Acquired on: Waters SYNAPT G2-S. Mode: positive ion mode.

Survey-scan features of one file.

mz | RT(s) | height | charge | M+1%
680.4770 | 1382 | 3.5e2 | - | -
346.3043 | 1382 | 3.4e2 | - | -
437.2060 | 1382 | 3.3e2 | - | -
137.0960 | 1382 | 2.7e2 | - | -
752.2202 | 1386 | 4.6e2 | - | -
817.6643 | 1386 | 4.4e2 | - | -
611.3545 | 1386 | 4.4e2 | - | -
701.4155 | 1386 | 3.9e2 | - | -
351.1414 | 1386 | 3.4e2 | - | -
236.1652 | 1386 | 3.3e2 | - | -
809.7359 | 1386 | 3.0e2 | - | -
198.9910 | 1386 | 2.6e2 | - | -
424.3621 | 1391 | 3.9e2 | - | -
176.1286 | 1391 | 3.8e2 | - | -
278.9527 | 1391 | 3.5e2 | - | -
149.0452 | 1391 | 3.2e2 | - | -
540.4434 | 1391 | 2.9e2 | - | -
162.8996 | 1391 | 2.7e2 | - | -
370.3848 | 1391 | 2.6e2 | - | -
170.1291 | 1394 | 6.0e2 | - | -
551.6206 | 1394 | 4.3e2 | - | -
354.2858 | 1394 | 4.1e2 | - | -
829.6620 | 1394 | 2.8e2 | - | -
503.3340 | 1394 | 2.6e2 | - | -
764.2165 | 1398 | 5.3e2 | - | -
371.2235 | 1398 | 5.0e2 | - | -
577.3739 | 1398 | 4.2e2 | - | -
119.0891 | 1398 | 3.8e2 | - | -
824.7753 | 1398 | 3.6e2 | - | -
193.1695 | 1398 | 3.6e2 | - | -
311.2683 | 1398 | 2.8e2 | - | -
311.2026 | 1398 | 2.5e2 | - | -
102.9687 | 1402 | 4.0e2 | - | -
564.3553 | 1402 | 3.3e2 | - | -
665.4588 | 1402 | 2.4e2 | - | -
240.9873 | 1406 | 4.0e2 | - | -
665.4194 | 1406 | 3.8e2 | - | -
225.1598 | 1406 | 3.7e2 | - | -
435.2485 | 1406 | 3.5e2 | - | -
252.1713 | 1406 | 3.5e2 | - | -
